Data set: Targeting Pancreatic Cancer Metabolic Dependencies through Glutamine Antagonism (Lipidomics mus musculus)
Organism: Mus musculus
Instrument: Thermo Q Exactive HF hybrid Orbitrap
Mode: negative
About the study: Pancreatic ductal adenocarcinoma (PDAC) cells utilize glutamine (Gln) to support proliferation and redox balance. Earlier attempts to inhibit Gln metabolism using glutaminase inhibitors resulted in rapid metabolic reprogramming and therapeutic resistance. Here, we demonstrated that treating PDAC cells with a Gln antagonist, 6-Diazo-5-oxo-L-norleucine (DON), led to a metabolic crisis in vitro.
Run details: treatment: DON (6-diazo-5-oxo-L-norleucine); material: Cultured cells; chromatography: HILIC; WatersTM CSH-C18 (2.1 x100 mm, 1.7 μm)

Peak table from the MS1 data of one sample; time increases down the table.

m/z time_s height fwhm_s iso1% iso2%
487.3027 1148 2.4e4 8 - -
449.2400 1148 2.4e4 4 - -
401.2659 1148 2.4e4 9 - -
452.2867 1148 2.4e4 4 - -
398.2551 1148 2.4e4 8 - -
424.2457 1148 2.4e4 9 - -
391.2705 1148 2.4e4 7 - -
449.2761 1148 2.4e4 5 - -
457.2663 1148 2.4e4 7 - -
433.2813 1148 2.3e4 4 - -
389.2552 1148 2.3e4 5 - -
432.2716 1148 2.3e4 5 - -
404.2401 1148 2.3e4 5 - -
455.2509 1148 2.3e4 8 - -
413.2410 1148 2.3e4 7 - -
379.2701 1148 2.3e4 7 - -
411.2246 1148 2.3e4 5 - -
386.1939 1148 2.3e4 5 - -
383.2292 1148 2.3e4 5 - -
426.2250 1148 2.2e4 9 - -
485.2612 1148 2.2e4 9 - -
462.2821 1148 2.2e4 7 - -
396.2144 1148 2.2e4 9 - -
474.3073 1148 2.2e4 4 - -
429.2351 1148 2.2e4 7 - -
453.2714 1148 2.2e4 5 - -
499.3028 1148 2.2e4 7 - -
487.2770 1148 2.1e4 7 - -
470.2872 1148 2.1e4 8 - -
457.2923 1148 2.1e4 8 - -
370.2347 1148 2.1e4 9 - -
471.2819 1148 2.1e4 5 - -
359.2442 1148 2.1e4 5 - -
476.2614 1148 2.1e4 7 - -
397.2089 1148 2.1e4 7 - -
414.2613 1148 2.1e4 9 - -
489.3183 1148 2.1e4 4 - -
462.3075 1148 2.1e4 5 - -
363.2392 1149 4.0e4 7 - -
351.2390 1149 3.0e4 7 - -
419.2766 1149 2.9e4 7 - -
402.2248 1149 2.6e4 7 - -
362.2552 1149 2.0e4 8 - -
488.2981 1149 1.8e4 7 - -
419.2657 1149 1.7e4 9 - -
389.2661 1149 1.7e4 9 - -
371.2554 1149 1.6e4 9 - -
388.2709 1149 1.5e4 9 - -
402.2612 1149 1.5e4 8 - -
463.3030 1149 1.5e4 7 - -
415.2817 1149 1.3e4 8 - -
472.3029 1149 1.2e4 11 - -
445.2306 1149 1.2e4 11 - -
403.2707 1149 1.1e4 9 - -
427.2201 1149 1.1e4 12 - -
481.3028 1149 1.0e4 9 - -
432.2970 1149 1.0e4 8 - -
407.9302 1151 2.5e4 4 - -
528.8158 1151 1.3e4 5 - -
366.8693 1152 1.6e4 11 - -
420.0279 1152 8.6e3 7 - -
466.8165 1153 1.3e4 7 - -
365.8842 1153 1.2e4 5 - -
373.9850 1153 8.1e3 15 - -
359.9695 1153 5.9e3 13 - -
425.0811 1155 1.9e4 9 - -
354.0614 1155 1.8e4 9 - -
352.8749 1155 5.9e3 5 - -
381.0996 1156 8.3e3 12 - -
411.1102 1156 7.3e3 12 - -
409.1308 1156 6.7e3 13 - -
382.1200 1157 1.1e4 13 - -
399.1103 1157 9.7e3 15 - -
353.1046 1157 8.0e3 13 - -
388.9511 1157 7.5e3 13 - -
416.0105 1157 7.2e3 11 - -
413.1261 1157 7.0e3 12 - -
364.8900 1157 5.9e3 11 - -
380.1041 1157 5.9e3 11 - -
377.9581 1159 3.9e4 15 - -
408.7886 1159 3.0e4 13 - -
361.9634 1159 2.5e4 13 - -
401.9946 1159 1.8e4 12 - -
415.9740 1159 1.6e4 13 37 -
416.9693 1159 1.2e4 12 - -
377.9220 1159 1.0e4 12 - -
369.0995 1159 9.9e3 12 - -
387.9429 1159 9.8e3 12 - -
373.9271 1159 9.0e3 11 - -
358.9273 1159 7.8e3 11 - -
402.9900 1159 7.5e3 9 - -
359.9113 1159 7.4e3 9 - -
429.9897 1159 7.2e3 12 - -
402.9536 1159 7.2e3 9 - -
356.0804 1159 7.0e3 15 - -
431.9689 1159 6.9e3 11 - -
413.9583 1159 6.7e3 11 - -
403.9374 1159 6.4e3 15 - -
363.9065 1159 6.1e3 11 - -
439.1414 1159 5.9e3 11 - -
